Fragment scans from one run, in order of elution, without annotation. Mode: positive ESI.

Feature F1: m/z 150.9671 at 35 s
DOMINANT, above 25% of base peak: 68.9510
INTERMEDIATE, 5-25%: 56.9657	67.9540	69.9776	70.9859	71.9493	72.9350	99.9458	126.0493	135.9010
MINOR, below 5%: 108.9029	148.9090

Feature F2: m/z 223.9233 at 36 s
DOMINANT, above 25% of base peak: 138.9109	154.9131
INTERMEDIATE, 5-25%: 71.9580	80.9696	84.9631	107.0511	117.9864	136.9022	137.9168	182.8975
MINOR, below 5%: 64.9668	68.9799	69.9913	96.9555	102.9463	109.0268	152.9255	183.9033

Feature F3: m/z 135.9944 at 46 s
DOMINANT, above 25% of base peak: 65.0146
INTERMEDIATE, 5-25%: 57.9349	62.0161	64.0072	66.0165	67.0278	68.0282	68.9527	77.0147	92.0275	119.0311	120.0354
MINOR, below 5%: 53.0124	72.0535	76.0035	88.0631	109.0525	115.1105	128.1322

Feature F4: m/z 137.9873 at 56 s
DOMINANT, above 25% of base peak: 65.0377	76.0196	78.0361	79.0407	80.0516	92.0530	93.0588
INTERMEDIATE, 5-25%: 63.0207	66.0332	67.0379	68.0451	75.0097	77.0309	91.0409	94.0602	95.0331	106.0290
MINOR, below 5%: 52.0308	60.0025	61.0035	108.0548

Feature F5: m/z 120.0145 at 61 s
DOMINANT, above 25% of base peak: 61.0099	62.0096	65.0394	74.0171	75.0256	77.0380	91.0546
INTERMEDIATE, 5-25%: 59.9898	63.0207	73.0067	78.0416	85.0084	86.0282	89.0373	90.0421	102.0473	104.0599	117.0482

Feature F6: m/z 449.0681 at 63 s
DOMINANT, above 25% of base peak: 287.0551
INTERMEDIATE, 5-25%: 137.0220	213.0548	241.0508	288.0578
MINOR, below 5%: 157.0648	185.0566

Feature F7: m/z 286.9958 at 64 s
DOMINANT, above 25% of base peak: 81.0322	109.0268	115.0535	127.0529	128.0627	139.0532
INTERMEDIATE, 5-25%: 68.9969	77.0362	89.0392	91.0546	101.0391	103.0542	107.0173	121.0283	123.0467	129.0696	134.0398	137.0244	140.0587	157.0673	184.0504	213.0577

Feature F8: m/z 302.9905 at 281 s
DOMINANT, above 25% of base peak: 68.9969	77.0380	81.0359	109.0268	115.0513	127.0529	137.0267	153.0192	155.0507
INTERMEDIATE, 5-25%: 79.0552	91.0565	93.0332	103.0584	105.0327	116.0608	121.0351	126.0448	128.0650	131.0483	145.0666	201.0586	229.0502

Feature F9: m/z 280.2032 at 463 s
DOMINANT, above 25% of base peak: 67.0563	77.0416	79.0552	81.0690	91.0546	105.0746
INTERMEDIATE, 5-25%: 65.0377	66.0481	69.0700	70.0735	78.0380	82.0817	86.0643	93.0707	95.0032	104.0286	115.0535	116.0608	128.0604	152.0614	153.0749	154.0789

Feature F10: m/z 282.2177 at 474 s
DOMINANT, above 25% of base peak: 67.0529	77.0380	79.0552	81.0709	91.0565
INTERMEDIATE, 5-25%: 65.0361	69.0717	70.0649	72.0796	72.9385	78.0434	80.0571	83.0503	86.0965	92.0628	93.0707	95.0810	97.0623	98.0992	105.0767	106.0711	107.0871

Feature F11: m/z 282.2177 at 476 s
DOMINANT, above 25% of base peak: 69.0700	77.0380	79.0552	81.0727	91.0546
INTERMEDIATE, 5-25%: 65.0394	67.0546	70.0684	78.0416	83.0522	86.0586	92.0589	93.0687	95.0830	97.0623	105.0746
MINOR, below 5%: 72.0396	80.0553	106.0753	107.0892

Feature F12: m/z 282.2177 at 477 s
DOMINANT, above 25% of base peak: 77.0380	79.0516	81.0672	91.0565
INTERMEDIATE, 5-25%: 65.0394	67.0529	69.0683	72.0813	78.0416	80.0608	82.0632	83.0485	86.0586	93.0707	95.0850	97.0684	105.0704
MINOR, below 5%: 70.0718	92.0550	94.0682

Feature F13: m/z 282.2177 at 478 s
DOMINANT, above 25% of base peak: 77.0398	79.0534	81.0690	91.0565
INTERMEDIATE, 5-25%: 65.0394	67.0546	69.0700	72.0483	78.0470	80.0571	83.0839	86.0586	92.0589	93.0687	94.0642	95.0910	97.0684	105.0704	107.0892	111.0788	119.0846
MINOR, below 5%: 55.0578

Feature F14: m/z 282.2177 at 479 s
DOMINANT, above 25% of base peak: 67.0546	69.0683	77.0380	79.0552	81.0745	91.0546	93.0707	95.0890
INTERMEDIATE, 5-25%: 66.0448	70.0666	72.0414	78.0398	80.0498	83.0503	86.0586	92.0628	97.0664	105.0704	106.0669	107.0892	115.0513	141.0727

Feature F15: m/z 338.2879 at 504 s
DOMINANT, above 25% of base peak: 67.0546	77.0380	79.0552	81.0709	83.0857	91.0546	93.0687	95.0830
INTERMEDIATE, 5-25%: 65.0443	68.0586	69.0717	70.0718	72.0848	78.0398	80.0571	86.0586	92.0628	97.0603	105.0683	107.0808	125.0910	126.0539

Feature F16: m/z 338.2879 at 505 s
DOMINANT, above 25% of base peak: 67.0563	69.0700	77.0380	79.0552	81.0690	91.0565	93.0707
INTERMEDIATE, 5-25%: 65.0394	70.0684	72.0830	80.0571	83.0857	86.0605	94.0662	95.0830	97.0664	98.0688	100.1116	105.0704	107.0808	121.1026
MINOR, below 5%: 78.0434

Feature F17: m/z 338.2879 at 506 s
DOMINANT, above 25% of base peak: 69.0700	77.0380	79.0516	81.0690	91.0546	93.0687	95.0870
INTERMEDIATE, 5-25%: 65.0361	67.0529	72.0830	78.0452	80.0535	82.0761	83.0857	86.0965	94.0722	97.0644	98.0972	100.0747	105.0683	106.0732	107.0850

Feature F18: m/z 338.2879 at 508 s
DOMINANT, above 25% of base peak: 67.0546	69.0700	77.0380	79.0552	81.0690	83.0857	91.0526	93.0746	95.0870	105.0725
INTERMEDIATE, 5-25%: 65.0427	72.0448	84.0921	86.0965	94.0761	97.0684	100.0727	107.0829	109.1016	111.0831	114.1314	128.1438

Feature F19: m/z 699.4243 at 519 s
DOMINANT, above 25% of base peak: 495.2647
INTERMEDIATE, 5-25%: 177.1301	439.1977	496.2670	699.4166
MINOR, below 5%: 205.1554

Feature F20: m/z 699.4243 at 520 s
DOMINANT, above 25% of base peak: 495.2647
INTERMEDIATE, 5-25%: 177.1301	439.1977	496.2670

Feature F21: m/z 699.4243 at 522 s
DOMINANT, above 25% of base peak: 495.2647
INTERMEDIATE, 5-25%: 177.1301	205.1613	439.1977	496.2670	699.4166

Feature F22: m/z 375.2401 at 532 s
DOMINANT, above 25% of base peak: 77.0380	91.0546	105.0327	107.0511	115.0557	117.0659	131.0506	133.0302	145.0666	146.0738
INTERMEDIATE, 5-25%: 79.0534	103.0563	116.0630	119.0846	127.0598	128.0627	129.0742	132.0550	147.0795	151.0388	161.0618	174.0718

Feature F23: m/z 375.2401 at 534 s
DOMINANT, above 25% of base peak: 77.0362	91.0546	105.0327	107.0490	115.0513	117.0703	131.0506	133.0279	145.0666	146.0714
INTERMEDIATE, 5-25%: 79.0552	103.0522	119.0891	127.0575	128.0650	129.0719	132.0574	134.0303	147.0795	161.0670	173.0636	174.0718

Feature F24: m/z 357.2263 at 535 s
DOMINANT, above 25% of base peak: 77.0380	79.0552	91.0546	103.0563	105.0725	107.0532	115.0557	116.0652	117.0703	127.0529	128.0604	129.0719	131.0483	132.0597	133.0680	144.0629	145.0691	147.0795
INTERMEDIATE, 5-25%: 88.0228	126.0448	135.0437	146.0763

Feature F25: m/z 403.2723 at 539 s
DOMINANT, above 25% of base peak: 77.0380	91.0546	105.0348	133.0279	146.0738
INTERMEDIATE, 5-25%: 79.0552	103.0563	107.0511	115.0557	116.0630	117.0748	119.0846	127.0529	128.0604	129.0696	131.0506	132.0597	135.0437	145.0666	147.0795	161.0618	173.0609

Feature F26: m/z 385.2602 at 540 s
DOMINANT, above 25% of base peak: 77.0380	79.0552	91.0546	103.0584	105.0704	107.0511	115.0557	117.0748	121.0643	127.0529	128.0604	129.0673	131.0506	132.0644	133.0633	144.0580	145.0666	147.0845
INTERMEDIATE, 5-25%: 119.0846	141.0727	146.0738	159.0815

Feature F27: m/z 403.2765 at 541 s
DOMINANT, above 25% of base peak: 105.0327	133.0279	146.0738
INTERMEDIATE, 5-25%: 77.0380	79.0552	91.0546	103.0563	106.0374	107.0511	115.0557	117.0703	119.0846	127.0575	128.0581	129.0719	131.0483	132.0597	134.0303	145.0666	147.0820	161.0592
MINOR, below 5%: 173.0663

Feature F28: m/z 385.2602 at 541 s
DOMINANT, above 25% of base peak: 77.0380	79.0552	91.0546	103.0584	105.0704	107.0469	115.0557	116.0630	117.0725	121.0666	127.0552	128.0650	129.0719	131.0459	132.0597	133.0680	144.0531	145.0666	146.0689	147.0820	159.0815
INTERMEDIATE, 5-25%: 95.0850

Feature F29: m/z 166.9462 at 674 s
DOMINANT, above 25% of base peak: 67.9354	71.9303	83.9327
INTERMEDIATE, 5-25%: 51.9423	55.9326	56.9657	59.9312	68.9425	69.9314	70.9359	72.9368	79.0571	84.9574	85.9352	86.9377	88.9312	139.0508
MINOR, below 5%: 53.9415	104.0516	120.0287

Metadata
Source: Syzygium malaccense
Instrument: Xevo G2-S QTof
Material: fruit peel water extract
Latitude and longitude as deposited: 32.88 N, 117.23 W
Extract: hot water (100 °C, 30 min)
Title: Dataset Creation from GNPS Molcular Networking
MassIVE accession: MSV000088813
